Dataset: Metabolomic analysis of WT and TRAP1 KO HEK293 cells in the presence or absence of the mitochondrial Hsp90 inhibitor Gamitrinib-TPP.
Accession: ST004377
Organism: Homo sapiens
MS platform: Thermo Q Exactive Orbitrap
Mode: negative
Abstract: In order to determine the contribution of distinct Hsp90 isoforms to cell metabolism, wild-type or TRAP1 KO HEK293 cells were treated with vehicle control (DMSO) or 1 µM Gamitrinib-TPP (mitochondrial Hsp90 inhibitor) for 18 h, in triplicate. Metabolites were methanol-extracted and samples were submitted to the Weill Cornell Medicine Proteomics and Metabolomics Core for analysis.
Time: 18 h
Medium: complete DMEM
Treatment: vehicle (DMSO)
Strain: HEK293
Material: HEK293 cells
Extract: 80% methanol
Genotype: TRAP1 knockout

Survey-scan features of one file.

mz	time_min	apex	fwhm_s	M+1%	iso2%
125.946	10.68	1.1e5	18	-	-
316.902	10.68	1.1e5	8	-	-
303.980	10.68	1.1e5	11	-	-
329.483	10.68	9.9e4	6	-	-
383.081	10.68	9.8e4	12	-	-
355.984	10.68	9.8e4	11	-	-
299.985	10.68	9.5e4	7	-	-
145.041	10.68	9.5e4	7	-	-
301.983	10.68	9.4e4	6	-	-
246.982	10.68	9.2e4	12	-	-
646.054	10.68	8.5e4	11	-	-
106.923	10.68	8.4e4	6	-	-
167.837	10.68	7.8e4	13	-	-
286.880	10.68	7.1e4	5	-	-
440.873	10.70	2.1e5	19	-	-
124.043	10.70	1.9e5	14	-	-
316.097	10.70	1.6e5	15	-	-
433.896	10.70	1.4e5	11	-	-
123.949	10.70	1.3e5	11	-	-
144.992	10.70	1.2e5	14	-	-
74.940	10.70	1.0e5	20	-	-
337.125	10.70	9.6e4	12	-	-
484.880	10.70	9.0e4	7	-	-
622.960	10.70	7.9e4	8	-	-
199.937	10.70	7.9e4	11	-	-
331.480	10.70	4.3e4	8	-	-
356.915	10.72	2.9e5	15	-	-
380.906	10.72	2.7e5	18	-	-
384.972	10.72	2.5e5	51	-	-
257.925	10.72	2.3e5	18	-	-
326.065	10.72	2.2e5	15	-	-
275.935	10.72	2.1e5	15	-	-
199.954	10.72	1.9e5	19	-	-
334.913	10.72	1.8e5	18	-	-
220.938	10.72	1.7e5	19	-	-
436.890	10.72	1.3e5	7	-	-
277.931	10.72	1.1e5	13	-	-
381.000	10.72	1.0e5	11	-	-
388.918	10.72	9.7e4	6	-	-
128.038	10.72	5.6e4	8	-	-
101.072	10.72	4.8e4	12	-	-
260.918	10.72	4.6e4	13	-	-
360.087	10.72	4.4e4	15	-	-
91.967	10.72	3.9e4	12	-	-
301.932	10.72	3.6e4	11	-	-
328.963	10.74	3.0e5	20	-	-
173.968	10.74	2.4e5	22	-	-
176.961	10.74	2.4e5	24	-	-
218.941	10.74	2.4e5	18	-	-
158.046	10.74	1.5e5	18	-	-
344.075	10.74	1.5e5	12	-	-
142.038	10.74	9.7e4	9	-	-
175.965	10.74	9.3e4	9	-	-
243.002	10.74	8.0e4	12	-	-
354.986	10.74	7.6e4	7	-	-
240.982	10.74	7.4e4	7	-	-
396.064	10.74	4.3e4	15	-	-
346.073	10.74	3.6e4	12	-	-
315.905	10.76	2.0e5	20	-	-
355.919	10.76	1.8e5	9	-	-
182.035	10.76	1.5e5	14	-	-
202.971	10.76	1.4e5	18	-	-
197.940	10.76	1.3e5	19	-	-
82.972	10.76	1.3e5	14	-	-
277.051	10.76	1.2e5	12	-	-
382.075	10.76	1.2e5	12	-	-
439.876	10.76	1.1e5	19	-	-
261.013	10.76	1.1e5	9	-	-
288.120	10.76	9.8e4	7	-	-
164.839	10.76	8.7e4	19	-	-
130.039	10.76	7.4e4	13	-	-
397.864	10.76	3.9e4	11	-	-
259.016	10.78	2.5e5	14	-	-
333.915	10.78	2.2e5	20	-	-
439.055	10.78	1.6e5	8	-	-
72.009	10.78	1.0e5	50	-	-
125.001	10.78	9.6e4	22	-	-
223.039	10.78	9.2e4	6	-	-
462.989	10.78	8.6e4	11	-	-
84.045	10.78	4.7e4	7	-	-
82.030	10.78	4.2e4	6	-	-
226.986	10.80	3.1e5	12	-	-
236.928	10.80	2.8e5	21	-	-
390.886	10.80	2.3e5	20	-	-
233.935	10.80	2.2e5	19	-	-
241.005	10.80	1.8e5	14	-	-
352.014	10.80	1.5e5	8	-	-
235.931	10.80	1.5e5	20	-	-
166.975	10.80	1.5e5	14	-	-
409.972	10.80	1.4e5	6	-	-
357.916	10.80	1.1e5	14	-	-
158.082	10.80	1.1e5	19	-	-
435.893	10.80	1.1e5	14	-	-
278.938	10.80	8.3e4	16	-	-
331.072	10.80	8.1e4	12	-	-
127.056	10.80	8.0e4	14	-	-
137.941	10.80	7.1e4	28	-	-
303.023	10.80	4.1e4	7	-	-
224.988	10.82	3.1e5	12	-	-
145.076	10.82	3.0e5	7	-	-
218.995	10.82	1.4e5	11	-	-
139.004	10.82	1.2e5	18	-	-
188.068	10.82	1.1e5	8	-	-
126.936	10.82	8.1e4	46	-	-
371.071	10.82	7.0e4	9	-	-
346.891	10.84	1.5e5	24	-	-
407.976	10.84	1.3e5	8	-	-
299.880	10.84	1.2e5	15	-	-
297.883	10.84	1.2e5	6	-	-
97.973	10.84	1.2e5	14	-	-
276.953	10.84	1.0e5	12	-	-
322.932	10.84	7.9e4	11	-	-
278.929	10.84	7.0e4	13	-	-
292.104	10.86	2.9e5	13	-	-
201.077	10.86	2.2e5	22	-	-
313.113	10.86	2.1e5	11	-	-
318.938	10.86	1.8e5	18	-	-
135.945	10.86	1.7e5	25	-	-
123.020	10.86	1.4e5	69	-	-
200.951	10.86	1.2e5	19	-	-
321.049	10.86	1.2e5	11	-	-
414.876	10.86	1.1e5	13	-	-
162.843	10.86	1.0e5	20	-	-
143.047	10.86	9.6e4	21	-	-
429.030	10.86	9.4e4	9	-	-
255.938	10.86	9.3e4	18	-	-
138.875	10.86	8.0e4	9	-	-
141.019	10.86	7.3e4	5	-	-
395.145	10.86	7.1e4	5	-	-
254.962	10.86	6.0e4	6	-	-
256.935	10.86	6.0e4	12	-	-
128.933	10.86	5.9e4	58	-	-
486.989	10.86	3.3e4	8	-	-
108.902	10.88	2.9e5	25	-	-
328.081	10.88	2.3e5	12	-	-
287.911	10.88	2.2e5	8	-	-
320.935	10.88	2.2e5	13	-	-
337.898	10.88	1.7e5	20	-	-
217.083	10.88	1.6e5	14	-	-
392.882	10.88	1.4e5	8	-	-
396.865	10.88	1.3e5	20	-	-
406.902	10.88	1.0e5	17	-	-
136.878	10.88	9.7e4	7	-	-
254.882	10.88	9.4e4	17	-	-
330.078	10.88	9.3e4	9	-	-
389.889	10.88	7.2e4	7	-	-
293.081	10.88	5.9e4	15	-	-
347.103	10.88	5.7e4	21	-	-
110.899	10.89	2.1e5	26	-	-
246.057	10.89	1.5e5	12	-	-
128.892	10.89	1.3e5	13	-	-
252.884	10.89	9.7e4	19	-	-
140.072	10.89	9.6e4	22	-	-
378.893	10.89	7.1e4	11	-	-
229.083	10.89	7.0e4	12	-	-
278.950	10.89	6.4e4	12	-	-
238.985	10.89	6.3e4	8	-	-
217.108	10.89	5.8e4	13	-	-
264.973	10.89	5.1e4	15	-	-
188.093	10.89	4.7e4	8	-	-
139.999	10.89	4.7e4	32	-	-
336.909	10.89	4.6e4	11	-	-
191.020	10.91	3.1e5	5	-	-
141.031	10.91	3.1e5	500	-	-
96.009	10.91	2.9e5	5	-	-
204.020	10.91	2.9e5	9	-	-
319.006	10.91	2.8e5	5	-	-
72.993	10.91	2.2e5	25	-	-
217.036	10.91	2.2e5	6	-	-
146.866	10.91	1.8e5	24	-	-
171.041	10.91	1.8e5	8	-	-
115.004	10.91	1.7e5	6	-	-
364.889	10.91	1.7e5	5	-	-
144.870	10.91	1.6e5	24	-	-
147.030	10.91	1.5e5	6	-	-
153.031	10.91	1.5e5	16	-	-
137.036	10.91	1.5e5	533	-	-
130.015	10.91	1.4e5	9	-	-
164.012	10.91	1.4e5	6	-	-
118.970	10.91	1.3e5	55	-	-
169.098	10.91	1.3e5	17	-	-
157.026	10.91	1.3e5	8	-	-
211.001	10.91	1.2e5	12	-	-
144.067	10.91	1.1e5	45	-	-
145.026	10.91	1.1e5	8	-	-
147.041	10.91	9.7e4	5	-	-
290.906	10.91	9.7e4	9	-	-
78.959	10.91	9.7e4	12	-	-
217.048	10.91	9.7e4	8	-	-
289.908	10.91	9.6e4	8	-	-
138.031	10.91	7.9e4	25	-	-
261.055	10.91	7.7e4	10	-	-
192.959	10.91	7.3e4	29	-	-
252.924	10.91	5.9e4	8	-	-
200.932	10.91	5.9e4	6	-	-
172.062	10.91	5.7e4	34	-	-
142.015	10.91	5.3e4	31	-	-
155.009	10.91	4.6e4	25	-	-
169.020	10.93	1.7e5	8	-	-
237.124	10.93	1.5e5	17	-	-
154.881	10.93	1.4e5	14	-	-
212.840	10.93	1.2e5	11	-	-
316.026	10.93	1.2e5	8	-	-
206.017	10.93	9.9e4	8	-	-
136.892	10.93	9.8e4	23	-	-
246.020	10.93	9.0e4	9	-	-
272.795	10.93	8.8e4	7	-	-
110.001	10.93	8.7e4	6	-	-
282.778	10.93	7.7e4	7	-	-
169.834	10.93	6.4e4	8	-	-
168.914	10.93	6.3e4	15	-	-
305.099	10.93	5.8e4	8	-	-
213.928	10.93	5.6e4	6	-	-
96.967	10.93	5.2e4	10	-	-
159.030	10.93	4.2e4	36	-	-
210.842	10.95	2.6e5	10	-	-
270.798	10.95	2.6e5	8	-	-
266.804	10.95	2.2e5	10	-	-
299.025	10.95	2.1e5	11	-	-
208.845	10.95	1.9e5	10	-	-
306.049	10.95	1.4e5	20	-	-
203.056	10.95	1.4e5	12	-	-
132.043	10.95	1.2e5	8	-	-
411.089	10.95	1.2e5	6	-	-
284.775	10.95	1.2e5	8	-	-
216.088	10.95	8.3e4	8	-	-
298.028	10.95	6.8e4	6	-	-
98.974	10.95	6.4e4	11	-	-
226.816	10.95	6.0e4	7	-	-
206.049	10.95	5.6e4	6	-	-
248.054	10.95	5.6e4	5	-	-
389.039	10.95	5.4e4	9	-	-
82.954	10.95	5.0e4	24	-	-
215.093	10.95	4.2e4	26	-	-
229.072	10.95	4.1e4	7	-	-
133.992	10.95	3.2e4	11	-	-
208.931	10.97	2.8e5	13	-	-
189.005	10.97	2.2e5	12	-	-
348.087	10.97	1.3e5	12	-	-
171.066	10.97	9.7e4	37	-	-
218.049	10.97	9.5e4	12	-	-
170.833	10.97	6.1e4	13	-	-
184.062	10.97	5.8e4	22	-	-
226.002	10.97	5.6e4	10	-	-
136.015	10.97	5.3e4	26	-	-
244.986	10.97	4.8e4	30	-	-
111.031	10.97	4.1e4	31	-	-
307.139	10.97	3.7e4	11	-	-
131.957	10.99	1.5e5	11	-	-
319.027	10.99	1.4e5	16	-	-
191.002	10.99	7.5e4	11	-	-
154.928	10.99	6.8e4	19	-	-
246.964	10.99	5.1e4	9	-	-
134.951	10.99	4.8e4	6	-	-
835.996	10.99	3.2e4	10	-	-
304.922	10.99	2.7e4	5	-	-
231.099	11.01	8.8e4	30	-	-
106.041	11.01	5.3e4	35	-	-
133.954	11.01	4.9e4	15	-	-
75.028	11.01	4.6e4	11	-	-
154.051	11.01	4.5e4	38	-	-
124.052	11.01	3.4e4	21	-	-
103.004	11.01	3.2e4	21	-	-
720.070	11.04	3.1e5	12	22	33
305.012	11.04	9.5e4	9	-	-
208.924	11.04	7.5e4	6	-	-
837.993	11.04	5.7e4	10	-	-
576.033	11.06	1.8e5	12	17	36
778.033	11.06	9.6e4	14	37	84
432.129	11.06	7.0e4	9	-	-
482.988	11.06	4.7e4	11	-	-
140.994	11.06	3.2e4	14	-	-
736.044	11.06	2.8e4	9	-	-
180.088	11.08	1.2e5	15	-	-
135.045	11.08	1.1e5	34	-	-
425.029	11.08	9.7e4	11	-	-
208.945	11.08	7.9e4	10	-	-
263.125	11.08	7.3e4	14	-	-
615.242	11.08	5.8e4	7	-	-
480.991	11.08	5.5e4	11	-	-
370.111	11.08	4.3e4	9	-	-
220.887	11.08	3.7e4	26	-	-
340.024	11.08	3.3e4	10	-	-
76.781	11.08	3.3e4	9	-	-
164.035	11.08	3.2e4	32	-	-
74.962	11.08	2.9e4	19	-	-
73.570	11.08	2.6e4	6	-	-
423.032	11.10	1.3e5	14	-	-
170.997	11.10	1.2e5	87	-	-
124.991	11.10	5.4e4	26	-	-
343.083	11.10	5.4e4	11	-	-
219.088	11.10	5.1e4	37	-	-
297.973	11.10	4.9e4	21	-	-
210.923	11.10	4.7e4	15	-	-
540.947	11.10	3.3e4	9	-	-
213.928	11.10	2.5e4	11	-	-
208.855	11.10	2.4e4	14	-	-
303.997	11.12	7.5e4	16	-	-
89.007	11.12	4.6e4	34	-	-
481.080	11.12	3.6e4	7	-	-
225.099	11.14	2.6e5	14	10	-
105.019	11.14	1.2e5	490	-	-
140.012	11.14	5.0e4	13	-	-
238.093	11.14	4.4e4	31	-	-
212.887	11.14	2.7e4	10	-	-
321.130	11.16	1.6e5	14	-	-
150.023	11.16	6.2e4	14	-	-
277.911	11.16	3.8e4	8	-	-
279.908	11.16	3.7e4	8	-	-
208.009	11.16	3.2e4	11	-	-
303.001	11.16	2.5e4	6	-	-
285.987	11.18	8.9e4	16	-	-
204.034	11.18	7.1e4	16	-	-
219.953	11.18	6.3e4	10	-	-
221.950	11.18	4.6e4	9	-	-
444.031	11.18	2.9e4	9	-	-
119.947	11.18	2.9e4	9	-	-
208.945	11.20	6.5e4	9	-	-
378.089	11.20	5.6e4	18	-	-
154.997	11.20	3.2e4	11	-	-
163.991	11.22	2.6e5	10	-	-
243.028	11.22	1.9e5	16	-	-
294.037	11.22	9.8e4	9	-	-
328.024	11.22	6.1e4	11	-	-
103.015	11.22	5.1e4	51	-	-
344.019	11.22	2.8e4	5	-	-
296.033	11.22	2.8e4	8	-	-
287.912	11.24	2.0e5	14	-	-
364.889	11.24	1.1e5	9	-	-
268.902	11.24	9.8e4	10	-	-
208.946	11.24	6.2e4	10	-	-
233.924	11.24	5.6e4	18	-	-
366.886	11.24	5.4e4	9	-	-
310.902	11.24	4.7e4	9	-	-
270.899	11.24	4.4e4	10	-	-
234.921	11.24	3.7e4	14	-	-
336.899	11.24	3.0e4	15	-	-
177.968	11.24	2.3e4	6	-	-
227.065	11.24	2.3e4	8	-	-
235.954	11.27	2.2e5	15	-	-
154.947	11.27	1.3e5	16	-	-
279.997	11.27	8.3e4	13	-	-
355.978	11.27	7.2e4	9	-	-
195.906	11.27	5.7e4	18	-	-
664.124	11.27	5.3e4	12	-	-
313.931	11.27	4.6e4	10	-	-
181.010	11.27	4.5e4	11	-	-
91.030	11.27	4.4e4	34	-	-
268.042	11.27	4.0e4	6	-	-
189.013	11.27	3.2e4	8	-	-
291.028	11.27	3.1e4	26	-	-
174.962	11.27	2.7e4	5	-	-
186.038	11.29	3.0e5	11	-	-
131.083	11.29	1.7e5	15	-	-
410.043	11.29	1.6e5	9	18	-
278.999	11.29	1.0e5	13	-	-
192.088	11.29	7.7e4	15	-	-
249.055	11.29	4.5e4	14	-	-
388.014	11.29	4.4e4	5	-	-
272.884	11.29	4.3e4	13	-	-
197.056	11.29	3.6e4	14	-	-
104.032	11.29	3.1e4	14	-	-
212.062	11.29	2.5e4	8	-	-
234.976	11.29	2.3e4	11	-	-
194.906	11.31	2.9e5	20	-	-
129.031	11.31	1.8e5	495	-	-
386.017	11.31	8.9e4	7	-	-
223.020	11.31	8.1e4	17	-	-
182.013	11.31	7.5e4	11	-	-
210.065	11.31	6.9e4	14	-	-
269.942	11.31	6.2e4	13	-	-
440.054	11.31	3.8e4	5	-	-
364.036	11.31	3.7e4	7	-	-
292.016	11.31	3.4e4	15	-	-
154.995	11.31	3.3e4	28	-	-
119.031	11.31	3.0e4	26	-	-
473.162	11.31	3.0e4	5	-	-
100.986	11.31	2.6e4	17	-	-
346.056	11.33	2.6e5	16	13	-
377.002	11.33	7.3e4	9	-	-
284.099	11.33	6.4e4	11	-	-
350.041	11.33	5.6e4	7	-	-
299.038	11.33	5.5e4	17	-	-
217.072	11.33	5.3e4	64	-	-
410.062	11.33	5.1e4	7	-	-
406.086	11.33	4.1e4	11	-	-
174.992	11.33	4.0e4	29	-	-
155.009	11.33	3.7e4	27	-	-
395.013	11.33	3.6e4	10	-	-
569.086	11.33	3.4e4	7	-	-
233.978	11.33	3.2e4	12	-	-
89.027	11.33	3.0e4	15	-	-
117.075	11.33	2.6e4	12	-	-
149.061	11.33	2.6e4	21	-	-
215.056	11.33	2.5e4	20	-	-
159.066	11.35	2.3e5	34	-	-
241.012	11.35	1.3e5	15	-	-
187.061	11.35	1.0e5	27	-	-
287.101	11.35	1.0e5	12	-	-
299.074	11.35	7.1e4	10	-	-
